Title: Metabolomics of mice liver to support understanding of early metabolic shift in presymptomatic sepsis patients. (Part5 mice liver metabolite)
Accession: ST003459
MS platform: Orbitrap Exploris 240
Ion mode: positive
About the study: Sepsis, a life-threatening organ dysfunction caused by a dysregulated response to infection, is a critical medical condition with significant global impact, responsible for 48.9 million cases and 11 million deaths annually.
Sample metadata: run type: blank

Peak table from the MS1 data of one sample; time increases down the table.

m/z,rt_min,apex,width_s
168.919,8.81,1.2e5,39
179.107,8.81,1.1e5,26
294.920,8.81,1.1e5,7
158.154,8.81,1.1e5,40
72.044,8.81,9.6e4,24
141.001,8.81,9.3e4,5
678.339,8.82,2.4e5,5
300.202,8.82,1.2e5,41
296.899,8.82,1.1e5,9
587.367,8.82,1.0e5,9
397.237,8.84,3.0e5,3
681.996,8.84,1.6e5,15
313.957,8.84,1.3e5,24
131.070,8.84,1.2e5,15
299.258,8.84,1.2e5,40
189.112,8.84,9.9e4,5
344.186,8.85,3.2e5,3
415.247,8.85,2.4e5,3
188.128,8.85,1.0e5,24
351.099,8.86,3.6e5,3
310.201,8.86,3.1e5,4
239.070,8.86,2.8e5,3
277.237,8.86,1.8e5,3
328.215,8.86,1.4e5,3
277.179,8.86,9.4e4,8
332.293,8.87,3.2e5,7
177.091,8.87,2.0e5,4
207.174,8.87,1.6e5,21
333.300,8.87,1.5e5,71
318.300,8.87,1.5e5,3
298.207,8.87,9.7e4,7
427.267,8.87,8.8e4,5
223.097,8.88,3.6e5,3
130.086,8.88,1.2e5,72
98.096,8.88,1.0e5,12
199.126,8.88,1.0e5,6
213.160,8.88,7.9e4,11
548.504,8.89,1.0e5,11
309.119,8.90,2.9e5,3
445.276,8.90,2.1e5,5
173.117,8.90,1.4e5,58
89.071,8.90,8.6e4,7
733.519,8.90,7.5e4,7
226.141,8.91,1.4e5,12
263.889,8.91,1.1e5,12
326.146,8.91,1.0e5,5
372.893,8.91,9.2e4,8
275.258,8.91,8.0e4,3
99.080,8.91,8.0e4,9
249.206,8.91,7.7e4,4
203.128,8.92,4.2e5,4
281.173,8.92,3.5e5,3
378.249,8.92,2.6e5,3
553.407,8.92,2.1e5,22
111.044,8.92,1.9e5,9
195.174,8.92,9.4e4,3
167.055,8.93,3.6e5,3
371.101,8.93,2.8e5,3
298.082,8.93,2.6e5,3
143.070,8.93,2.6e5,8
186.120,8.93,2.5e5,3
250.178,8.93,1.5e5,13
357.147,8.95,9.5e4,5
683.294,8.96,1.8e5,74
330.210,8.96,1.8e5,6
131.961,8.96,1.2e5,56
513.322,8.96,1.0e5,12
121.101,8.96,7.6e4,4
189.978,8.97,1.0e5,39
548.452,8.97,8.7e4,9
109.065,8.97,7.7e4,10
359.291,8.98,3.2e5,4
698.264,8.98,2.5e5,14
310.201,8.98,2.4e5,3
579.293,8.98,2.1e5,3
425.363,8.98,1.1e5,39
236.072,8.98,1.0e5,12
335.165,8.98,9.9e4,4
403.233,8.98,9.5e4,4
255.158,8.98,8.2e4,7
332.331,8.99,2.6e5,4
217.068,8.99,1.0e5,11
248.900,8.99,1.0e5,12
711.506,8.99,8.5e4,4
88.022,8.99,7.4e4,8
217.143,9.00,3.2e5,10
83.060,9.00,1.6e5,78
361.327,9.00,1.3e5,12
88.112,9.00,1.2e5,14
258.279,9.00,1.1e5,3
267.195,9.00,1.1e5,13
587.366,9.00,9.9e4,7
86.060,9.00,9.6e4,9
368.425,9.00,9.5e4,14
413.266,9.00,8.4e4,9
129.052,9.00,8.2e4,9
277.237,9.01,2.9e5,3
359.243,9.01,2.9e5,4
267.925,9.01,1.4e5,24
654.259,9.01,1.0e5,9
654.332,9.01,8.1e4,3
226.951,9.02,1.5e5,12
444.807,9.02,1.0e5,53
209.190,9.02,9.8e4,5
293.209,9.03,2.1e5,5
87.084,9.03,2.0e5,17
191.179,9.03,1.5e5,14
120.102,9.04,1.3e5,22
355.215,9.05,3.3e5,3
415.247,9.07,2.7e5,5
316.321,9.07,2.2e5,3
183.174,9.07,2.1e5,7
251.185,9.07,1.3e5,71
357.244,9.08,4.3e5,5
203.086,9.08,3.3e5,39
375.255,9.08,3.2e5,4
406.297,9.08,3.0e5,5
747.773,9.08,2.8e5,5
102.091,9.08,1.4e5,24
283.175,9.08,1.4e5,79
659.482,9.09,2.7e5,14
396.240,9.09,2.0e5,5
177.993,9.09,1.6e5,64
131.070,9.09,1.6e5,9
90.091,9.09,1.4e5,25
410.292,9.09,1.4e5,3
85.065,9.09,1.3e5,13
175.090,9.09,1.0e5,19
239.163,9.10,1.2e5,16
288.922,9.10,1.2e5,18
789.149,9.11,2.3e5,4
127.956,9.11,1.3e5,79
131.961,9.11,1.2e5,7
297.083,9.12,1.9e5,3
742.770,9.12,1.7e5,5
712.083,9.12,1.3e5,5
553.408,9.12,1.2e5,7
886.478,9.13,3.5e5,10
215.093,9.13,1.3e5,68
146.081,9.13,1.2e5,47
460.780,9.13,1.2e5,7
363.320,9.14,2.5e5,3
421.322,9.14,2.2e5,3
789.424,9.14,1.4e5,5
100.112,9.14,1.3e5,8
250.178,9.14,1.3e5,6
281.247,9.15,1.0e5,5
141.091,9.15,9.6e4,5
830.097,9.16,2.3e5,8
747.930,9.16,2.0e5,4
637.970,9.16,1.5e5,8
219.174,9.16,1.4e5,3
746.826,9.18,4.2e5,6
467.205,9.18,3.7e5,3
945.375,9.18,2.4e5,9
445.224,9.18,2.4e5,3
746.301,9.18,2.0e5,3
341.267,9.18,1.7e5,3
708.431,9.18,1.7e5,10
616.463,9.18,1.5e5,5
660.487,9.18,1.3e5,7
361.327,9.18,1.3e5,5
784.090,9.19,3.3e5,4
528.411,9.19,2.2e5,6
572.437,9.19,1.8e5,7
269.247,9.19,1.6e5,6
683.294,9.19,1.5e5,7
237.221,9.19,1.2e5,5
747.666,9.20,3.6e5,13
746.878,9.20,2.9e5,10
789.315,9.20,2.8e5,11
830.212,9.20,2.3e5,9
213.185,9.20,2.1e5,3
387.274,9.20,2.0e5,7
834.688,9.20,1.9e5,5
790.864,9.20,1.7e5,3
298.877,9.20,1.2e5,24
313.235,9.20,1.2e5,3
227.164,9.20,1.2e5,5
200.173,9.20,1.1e5,5
654.259,9.20,1.0e5,5
789.093,9.21,4.2e5,8
255.232,9.21,3.4e5,18
709.084,9.21,3.3e5,9
440.358,9.21,2.9e5,5
484.385,9.21,2.3e5,8
422.311,9.21,1.9e5,4
173.117,9.21,1.2e5,7
746.352,9.22,3.9e5,9
396.332,9.22,3.8e5,8
712.032,9.22,2.4e5,5
675.652,9.23,2.8e5,7
749.503,9.23,2.6e5,7
675.746,9.23,2.3e5,5
173.078,9.23,1.8e5,26
945.643,9.23,1.5e5,7
675.510,9.24,3.0e5,9
747.611,9.24,3.0e5,4
742.770,9.24,1.9e5,7
115.039,9.24,1.5e5,23
